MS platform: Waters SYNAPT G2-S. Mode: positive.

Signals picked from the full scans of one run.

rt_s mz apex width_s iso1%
87 147.048 1.5e3 16 -
87 210.075 8.9e2 33 -
87 181.073 8.1e2 20 -
87 268.911 6.0e2 28 -
87 151.923 5.9e2 25 -
87 192.948 5.4e2 28 -
87 208.945 4.4e2 25 -
87 117.935 3.2e2 15 -
91 303.986 1.7e3 15 -
91 140.070 1.3e3 40 -
91 413.265 1.3e3 28 -
91 203.050 7.7e2 28 -
91 229.069 7.4e2 15 -
91 112.957 5.9e2 33 -
91 218.929 5.7e2 20 -
91 533.238 4.6e2 23 -
91 187.127 3.2e2 35 -
94 155.082 2.0e3 12 -
94 353.083 1.8e3 32 -
94 190.934 1.2e3 32 -
94 195.912 1.0e3 36 -
99 242.046 1.6e3 23 -
99 292.085 1.4e3 12 -
99 137.988 1.3e3 36 -
99 195.078 1.1e3 23 -
99 130.967 5.0e2 32 -
102 210.077 1.8e3 46 -
102 367.113 1.1e3 25 -
107 165.066 1.9e3 12 -
107 233.064 1.4e3 12 -
111 301.122 2.1e3 34 -
111 215.139 1.8e3 21 -
111 299.109 1.6e3 21 -
116 187.109 2.3e3 45 -
116 154.086 2.3e3 34 -
116 415.098 2.3e3 33 -
116 215.074 2.0e3 26 -
119 349.091 2.3e3 29 -
119 149.060 2.1e3 62 -
119 123.044 2.0e3 50 -
119 165.055 2.0e3 33 -
119 138.092 1.7e3 21 -
119 304.121 1.2e3 29 -
119 211.144 1.1e3 41 -
123 147.045 1.6e3 38 -
123 123.081 1.6e3 24 -
123 313.161 1.4e3 33 -
123 193.086 1.2e3 66 -
123 415.118 1.2e3 29 -
128 227.126 2.4e3 34 -
128 290.142 2.1e3 46 -
128 379.099 1.9e3 41 -
128 263.139 1.8e3 17 -
128 209.080 1.8e3 29 -
128 153.091 1.5e3 22 -
128 415.157 1.4e3 29 -
128 209.154 1.3e3 54 -
128 173.132 1.2e3 83 -
128 339.104 1.2e3 25 -
131 205.122 2.2e3 33 -
131 151.112 1.6e3 33 -
136 183.101 1.8e3 46 -
140 191.143 1.2e3 37 -
140 297.129 1.1e3 21 -
145 263.090 1.7e3 32 -
148 137.097 2.3e3 41 -
148 346.132 2.2e3 25 -
148 405.118 1.8e3 34 -
148 237.111 1.0e3 41 -
152 167.107 2.3e3 58 -
152 121.102 1.9e3 54 -
152 230.080 1.9e3 32 -
152 109.065 1.6e3 66 -
152 177.091 8.3e2 78 -
152 161.133 7.5e2 69 -
157 131.086 1.8e3 46 -
160 141.019 2.1e3 32 -
160 373.148 2.1e3 34 -
160 251.163 2.1e3 49 -
160 225.149 1.9e3 34 -
160 201.164 1.7e3 24 -
160 189.128 1.7e3 37 -
160 128.063 1.4e3 29 -
160 201.956 1.4e3 17 -
160 159.117 1.3e3 49 -
160 187.126 6.9e2 57 -
165 163.993 2.0e3 17 -
165 273.960 2.0e3 17 -
165 206.011 1.7e3 17 -
165 194.003 1.6e3 17 -
165 207.982 1.4e3 17 -
165 163.113 1.3e3 49 -
169 126.092 2.0e3 40 -
169 235.095 1.4e3 29 -
169 226.085 9.6e2 37 -
169 189.055 4.2e2 20 -
174 343.137 1.8e3 15 -
177 469.167 1.9e3 29 -
177 413.143 1.5e3 15 -
177 481.217 1.4e3 45 -
177 234.082 1.2e3 57 -
177 143.086 1.2e3 45 -
177 203.180 1.1e3 33 -
177 179.107 1.1e3 29 -
177 429.117 1.0e3 37 -
181 339.178 1.6e3 29 -
181 467.152 1.4e3 33 -
185 465.171 1.9e3 17 -
185 473.199 1.9e3 25 -
185 313.114 1.5e3 21 -
189 134.060 2.3e3 29 -
189 287.126 1.7e3 42 -
189 247.094 1.7e3 45 -
189 337.163 1.4e3 29 -
189 289.106 1.3e3 40 -
189 172.976 1.1e3 37 -
189 391.140 1.0e3 29 -
189 187.112 8.9e2 52 -
189 219.138 8.8e2 20 -
189 240.066 7.8e2 20 -
194 253.105 2.1e3 21 -
194 188.071 1.9e3 28 -
194 279.120 1.7e3 25 -
194 261.111 1.7e3 17 -
194 231.100 6.6e2 69 -
197 259.133 2.3e3 25 -
197 273.168 1.8e3 20 -
197 405.120 1.5e3 15 -
197 229.141 1.5e3 28 -
197 455.189 1.3e3 78 -
197 287.146 1.2e3 28 -
197 231.139 1.1e3 28 -
197 203.107 9.5e2 29 -
197 352.211 8.4e2 40 -
197 110.976 7.8e2 53 -
197 414.269 6.8e2 89 -
202 450.177 2.4e3 28 -
202 235.169 2.3e3 20 -
202 117.071 2.0e3 15 -
202 397.149 1.0e3 40 -
202 125.096 9.8e2 57 -
206 225.044 2.4e3 24 -
206 401.141 1.6e3 45 -
206 133.065 1.6e3 32 -
206 147.081 1.2e3 35 -
206 179.989 1.0e3 37 -
206 203.082 8.4e2 40 -
206 335.145 8.3e2 53 -
206 211.062 5.0e2 33 -
206 368.141 4.9e2 65 -
206 413.179 4.2e2 33 -
209 443.154 2.4e3 33 -
209 309.168 1.5e3 28 -
209 288.126 8.3e2 25 -
209 181.073 5.8e2 57 -
214 247.098 1.6e3 28 -
214 505.130 1.1e3 21 -
214 499.114 1.0e3 28 -
214 514.077 6.3e2 25 -
214 408.139 5.9e2 25 -
214 219.101 5.1e2 37 -
217 255.120 2.3e3 17 -
217 435.166 1.0e3 57 -
217 241.123 8.8e2 40 -
222 337.161 5.7e2 17 -
222 439.123 5.4e2 20 -
222 167.107 5.3e2 17 -
222 153.056 5.1e2 50 -
222 205.085 4.9e2 28 -
226 281.100 2.3e3 23 -
226 173.133 2.1e3 20 -
226 271.151 1.6e3 28 -
226 343.135 1.5e3 28 -
226 313.163 1.3e3 23 -
226 263.090 1.2e3 13 -
226 170.096 1.1e3 62 -
226 165.055 9.5e2 25 -
226 411.125 5.1e2 48 -
226 466.175 4.0e2 37 -
226 429.116 3.8e2 20 -
230 413.141 1.9e3 53 -
230 523.252 1.2e3 40 35
230 213.022 1.0e3 25 -
230 235.092 6.0e2 33 -
230 325.126 5.7e2 20 -
230 259.133 4.6e2 61 -
234 399.162 1.4e3 60 -
234 501.260 3.2e2 15 -
237 277.143 2.0e3 20 -
237 281.070 1.3e3 20 -
237 435.198 7.4e2 33 -
242 548.270 2.4e3 15 -
242 140.069 2.3e3 157 -
242 435.126 2.0e3 32 23
242 291.121 1.5e3 25 -
242 182.058 1.0e3 37 -
242 563.245 8.0e2 28 -
242 331.116 7.6e2 28 -
242 297.167 5.7e2 44 -
242 124.991 4.2e2 20 -
246 219.061 9.2e2 28 -
246 237.111 5.1e2 41 -
246 339.178 4.8e2 45 -
250 219.138 2.1e3 28 -
250 163.112 1.8e3 21 -
250 159.117 1.8e3 21 -
250 143.086 1.8e3 32 -
250 223.133 1.8e3 20 -
250 205.123 1.7e3 17 -
250 457.204 1.5e3 28 -
250 351.143 1.3e3 32 -
250 189.128 1.3e3 24 -
250 128.063 1.3e3 25 -
250 325.097 1.0e3 24 -
250 237.147 9.5e2 13 -
250 157.102 7.6e2 53 -
250 281.104 7.4e2 32 -
250 217.123 7.1e2 52 -
250 151.112 5.8e2 50 -
250 170.996 5.7e2 73 -
250 279.158 5.3e2 41 -
250 399.202 4.4e2 32 -
254 237.044 1.7e3 32 -
254 132.082 1.6e3 24 -
254 149.133 8.2e2 33 -
254 321.167 5.0e2 80 -
259 233.152 7.4e2 56 -
259 269.909 6.9e2 163 -
259 111.969 2.8e2 76 -
262 147.118 1.9e3 28 -
262 194.120 1.5e3 25 -
262 285.185 1.4e3 25 -
262 273.110 9.5e2 65 -
262 141.071 6.5e2 25 -
262 225.110 3.6e2 48 -
262 307.153 2.4e2 35 -
266 268.096 2.4e3 12 -
266 253.142 1.7e3 48 -
266 519.218 4.3e2 25 -
271 136.932 1.2e3 84 -
271 112.956 1.1e3 178 -
271 114.972 6.2e2 149 -
274 341.121 2.3e3 23 -
274 453.210 1.9e3 32 -
274 291.121 1.9e3 25 -
274 235.132 1.5e3 25 -
274 411.198 1.3e3 25 -
274 126.972 1.3e3 110 -
274 131.050 6.8e2 45 -
274 247.095 3.9e2 25 -
274 130.008 3.2e2 61 -
279 231.136 1.9e3 23 -
279 229.141 1.7e3 16 -
279 221.116 1.0e3 28 -
279 486.234 6.6e2 41 -
279 325.113 5.6e2 25 -
279 173.133 4.7e2 52 -
279 185.116 4.1e2 76 -
279 219.175 3.4e2 40 -
282 413.141 2.1e3 16 -
282 181.933 7.6e2 134 -
282 291.158 5.5e2 28 -
282 425.136 5.0e2 43 -
282 239.091 3.3e2 28 -
287 449.141 1.6e3 20 -
287 539.237 1.4e3 16 -
287 469.170 8.6e2 48 -
287 435.164 8.5e2 16 -
287 195.069 8.5e2 25 -
287 153.022 8.3e2 45 -
287 161.060 6.8e2 28 -
287 245.117 6.1e2 28 -
287 527.153 5.3e2 20 -
287 177.092 4.7e2 40 -
287 131.951 4.6e2 80 -
287 446.144 4.4e2 43 -
287 421.147 4.2e2 32 -
287 207.986 3.1e2 45 -
287 196.977 2.9e2 45 -
291 409.184 2.0e3 20 -
291 191.107 1.4e3 28 -
291 167.918 1.3e3 145 -
291 125.987 1.2e3 285 -
291 236.939 1.0e3 84 -
291 214.918 1.0e3 81 -
291 309.937 6.7e2 150 -
291 339.177 3.5e2 32 -
291 521.195 3.2e2 15 -
291 307.862 2.5e2 43 -
294 289.103 2.1e3 20 -
294 191.143 1.7e3 15 -
294 191.941 1.6e3 88 -
294 203.070 1.1e3 16 -
294 184.885 5.6e2 68 -
294 142.967 5.3e2 101 -
294 149.024 4.8e2 45 -
294 103.010 2.9e2 25 -
294 129.015 2.9e2 28 -
294 158.004 2.6e2 36 -
299 235.170 2.0e3 20 -
299 437.140 1.4e3 20 -
299 217.050 5.3e2 25 -
299 235.095 4.7e2 41 -
299 166.959 4.4e2 71 -
299 357.842 3.7e2 40 -
299 216.941 3.6e2 41 -
299 282.223 3.5e2 48 -
299 422.184 3.3e2 28 -
299 277.107 2.9e2 36 -
299 177.959 2.8e2 35 -
302 144.993 1.4e3 108 -
302 407.130 1.4e3 33 -
302 217.159 1.3e3 28 -
302 269.912 1.0e3 53 -
302 363.104 1.0e3 28 -
302 209.928 4.8e2 133 -
302 237.935 4.6e2 76 -
302 287.917 4.4e2 76 -
302 239.958 4.0e2 71 -
307 245.895 1.7e3 93 -
307 107.050 1.4e3 28 -
307 149.060 1.2e3 20 -
307 192.949 1.0e3 158 -
307 371.203 5.5e2 45 -
307 270.905 4.3e2 56 -
307 222.959 3.9e2 60 -
307 193.917 3.7e2 71 -
310 229.123 1.8e3 13 -
310 123.081 1.5e3 20 -
310 130.967 1.3e3 150 -
310 175.076 1.1e3 33 -
310 461.143 8.9e2 23 -
310 152.987 5.7e2 76 -
310 141.959 5.7e2 141 -
310 219.137 4.9e2 35 -
310 179.065 4.4e2 68 -
310 220.933 3.6e2 45 -
315 329.214 1.6e3 20 -
315 166.086 1.5e3 86 -
315 257.056 1.4e3 20 -
315 250.900 1.2e3 113 -
315 147.081 1.2e3 23 -
315 151.923 1.2e3 108 -
315 102.014 9.2e2 170 -
315 210.035 7.4e2 51 -
315 138.964 6.6e2 68 -
315 247.892 3.7e2 48 -
315 247.076 2.7e2 25 -
315 135.993 2.3e2 23 -
319 208.944 1.6e3 138 -
319 196.097 1.2e3 16 -
319 401.179 1.2e3 20 -
319 117.935 6.8e2 150 -
319 331.209 4.8e2 36 -
319 103.956 3.6e2 20 -
319 116.952 2.4e2 33 -
322 209.940 1.2e3 121 -
322 218.929 1.1e3 141 -
322 473.200 1.1e3 15 -
322 158.962 1.0e3 141 -
322 117.960 4.7e2 88 -
322 150.915 4.7e2 80 -
322 116.976 4.5e2 56 -
322 112.968 2.9e2 61 -
327 393.149 1.6e3 13 -
327 321.167 1.3e3 13 -
327 199.022 1.2e3 33 -
327 323.110 8.5e2 15 -
327 286.922 8.1e2 20 -
327 261.131 4.5e2 68 -
327 149.908 4.3e2 121 -
327 138.989 2.9e2 20 -
330 168.102 1.9e3 32 -
330 247.097 1.7e3 16 -
330 424.139 1.1e3 16 -
330 447.125 8.8e2 25 -
330 108.082 8.4e2 32 -
330 159.957 8.0e2 145 -
330 181.074 7.8e2 40 -
330 279.865 4.2e2 36 -
335 453.135 2.2e3 16 -
335 417.155 1.5e3 25 -
335 207.110 2.8e2 23 -
339 125.097 2.4e3 17 -
343 409.182 2.0e3 32 -
343 415.157 5.4e2 20 -
347 335.147 2.1e3 25 -
347 279.120 7.7e2 20 -
350 298.201 2.3e3 29 -
350 472.159 1.5e3 24 -
350 633.334 1.2e3 20 -
350 449.140 1.2e3 25 -
350 423.164 1.1e3 29 -
350 481.201 8.8e2 17 -
350 141.984 7.5e2 40 -
350 249.147 5.2e2 65 -
355 187.112 1.7e3 46 -
355 433.147 1.5e3 34 -
355 355.175 8.8e2 29 -
359 219.174 1.7e3 24 -
